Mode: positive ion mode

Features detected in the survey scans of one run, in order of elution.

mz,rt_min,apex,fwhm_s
339.105,3.43,2.1e1,3
177.056,3.44,1.4e1,4
102.093,3.45,2.5e1,7
158.001,3.46,1.5e1,9
111.982,3.47,1.3e1,7
111.018,3.48,2.9e1,4
374.228,3.50,4.9e1,5
259.110,3.53,4.1e1,4
111.022,3.53,2.3e1,10
102.092,3.53,2.1e1,6
127.075,3.54,4.9e1,3
594.801,3.54,4.3e1,4
417.244,3.54,2.8e1,4
117.091,3.55,4.9e1,3
377.180,3.56,1.2e1,6
460.271,3.59,1.3e1,4
437.177,3.59,5.0e1,8
366.183,3.60,1.3e1,3
693.083,3.62,5.5e1,4
102.094,3.62,1.9e1,5
717.304,3.62,1.4e1,4
693.076,3.63,5.9e1,4
130.158,3.63,2.5e1,2
145.928,3.63,1.2e1,14
727.206,3.65,4.7e1,4
444.214,3.67,4.7e1,3
113.966,3.67,4.6e1,5
728.221,3.67,2.1e1,4
565.159,3.67,1.9e1,5
445.232,3.67,1.9e1,2
450.121,3.67,1.6e1,5
407.180,3.67,1.4e1,3
263.141,3.69,3.2e1,7
111.018,3.69,2.6e1,7
317.218,3.69,2.0e1,4
147.045,3.70,5.4e1,4
154.993,3.70,1.6e1,4
112.013,3.70,1.2e1,5
158.000,3.71,1.4e1,5
102.091,3.73,1.7e1,8
130.968,3.74,4.3e1,20
733.360,3.74,1.6e1,3
141.960,3.75,4.6e1,10
245.187,3.77,6.0e1,3
113.964,3.78,5.8e1,12
128.952,3.78,3.5e1,10
451.126,3.79,3.4e1,6
407.162,3.79,3.0e1,4
666.051,3.79,1.5e1,4
565.156,3.80,1.8e1,4
579.126,3.81,6.8e1,4
681.082,3.81,3.8e1,3
680.065,3.81,3.2e1,2
598.146,3.81,1.6e1,4
603.122,3.81,2.9e1,3
614.149,3.81,2.3e1,4
177.055,3.82,1.8e1,5
473.253,3.83,2.2e1,3
102.091,3.83,1.7e1,9
408.178,3.84,6.9e1,5
130.967,3.85,4.2e1,6
128.953,3.85,3.5e1,12
597.145,3.85,3.3e1,4
603.131,3.85,3.2e1,5
1163.273,3.85,2.1e1,3
607.605,3.86,4.4e1,4
564.137,3.86,4.1e1,7
1214.219,3.86,3.3e1,5
318.039,3.86,2.5e1,4
579.136,3.86,5.7e1,4
302.209,3.86,3.3e1,3
110.019,3.86,1.2e1,4
619.091,3.87,3.0e1,3
263.138,3.87,1.7e1,5
341.141,3.88,4.1e1,2
1199.251,3.88,2.3e1,3
342.143,3.88,1.6e1,3
588.156,3.88,1.4e1,3
330.558,3.89,1.5e1,3
626.188,3.89,1.5e1,5
169.051,3.91,4.4e1,4
727.201,3.91,1.5e1,4
615.398,3.92,2.2e1,3
1275.235,3.92,6.8e1,3
385.131,3.92,5.8e1,3
333.039,3.92,2.5e1,4
662.073,3.92,2.2e1,3
676.300,3.92,1.7e1,3
1884.392,3.92,1.3e1,3
633.140,3.93,4.8e1,3
627.148,3.93,4.4e1,3
666.089,3.93,3.8e1,5
1223.308,3.93,2.5e1,3
349.150,3.93,1.4e1,4
158.963,3.96,7.0e1,11
130.967,3.96,3.7e1,10
436.178,3.96,1.8e1,6
325.138,3.97,7.1e1,3
640.276,3.97,6.8e1,3
186.961,3.97,2.8e1,5
177.058,3.97,2.0e1,5
727.210,3.97,5.0e1,4
435.979,4.00,4.8e1,6
115.963,4.00,1.2e1,6
726.016,4.01,4.7e1,3
432.005,4.01,4.7e1,4
582.154,4.01,4.5e1,5
158.006,4.01,1.6e1,7
147.048,4.01,1.4e1,3
416.237,4.03,3.3e1,3
435.285,4.03,1.4e1,3
111.019,4.05,3.0e1,16
664.077,4.06,3.3e1,2
619.081,4.06,2.5e1,3
102.089,4.06,1.6e1,6
956.130,4.08,5.2e1,3
701.102,4.08,1.8e1,4
158.000,4.08,1.4e1,3
677.136,4.08,6.3e1,3
304.165,4.08,4.3e1,3
732.045,4.08,4.1e1,2
359.157,4.08,1.5e1,4
434.021,4.09,6.4e1,4
612.170,4.09,3.3e1,3
322.178,4.11,7.1e1,3
169.051,4.12,3.3e1,2
841.091,4.12,2.7e1,3
787.063,4.12,1.3e1,2
375.135,4.13,2.6e1,4
757.226,4.13,1.5e1,4
587.137,4.15,6.7e1,5
592.112,4.16,6.7e1,3
619.079,4.16,5.5e1,3
1131.312,4.16,3.7e1,4
591.618,4.16,3.4e1,3
664.071,4.17,3.7e1,5
665.072,4.17,3.1e1,4
590.292,4.17,1.6e1,4
708.067,4.17,1.4e1,4
337.061,4.18,4.2e1,7
330.552,4.18,2.3e1,2
463.212,4.18,1.3e1,5
158.964,4.19,6.8e1,12
181.049,4.19,7.1e1,2
757.218,4.20,5.2e1,4
141.959,4.20,4.0e1,8
130.965,4.20,2.7e1,7
158.003,4.20,1.4e1,5
634.232,4.22,5.1e1,3
113.962,4.22,4.5e1,6
110.022,4.22,1.2e1,4
655.184,4.23,6.1e1,3
128.950,4.23,3.8e1,3
337.053,4.24,3.2e1,4
237.192,4.25,6.4e1,3
463.126,4.25,2.6e1,2
186.959,4.25,2.6e1,10
757.211,4.26,3.4e1,3
1836.417,4.29,4.6e1,3
1211.303,4.29,3.9e1,4
617.144,4.30,7.2e1,3
633.116,4.30,4.5e1,2
618.159,4.30,2.6e1,5
533.148,4.31,1.6e1,5
111.980,4.31,1.4e1,7
128.953,4.32,3.7e1,8
337.054,4.32,1.7e1,4
151.038,4.32,1.3e1,6
112.020,4.33,1.3e1,3
611.162,4.34,3.2e1,3
209.082,4.34,2.5e1,3
679.364,4.34,2.1e1,3
141.960,4.36,4.6e1,12
579.182,4.36,2.7e1,3
302.210,4.36,2.6e1,3
113.966,4.37,5.0e1,7
337.059,4.38,3.9e1,4
395.099,4.38,2.5e1,4
518.215,4.40,2.8e1,4
623.121,4.41,2.9e1,4
841.129,4.41,2.7e1,6
225.149,4.41,1.9e1,3
1305.305,4.41,1.6e1,3
1303.251,4.42,7.0e1,4
647.159,4.42,6.0e1,5
1412.357,4.42,5.8e1,3
625.424,4.42,3.9e1,4
1250.363,4.42,3.3e1,3
663.134,4.42,2.7e1,3
802.175,4.42,1.5e1,5
819.192,4.43,4.8e1,3
801.195,4.43,3.2e1,3
657.168,4.43,1.6e1,5
110.019,4.46,1.3e1,8
468.239,4.47,5.1e1,4
113.967,4.47,4.3e1,5
804.425,4.47,2.8e1,2
209.079,4.47,2.8e1,5
736.739,4.48,5.0e1,4
611.164,4.48,3.6e1,2
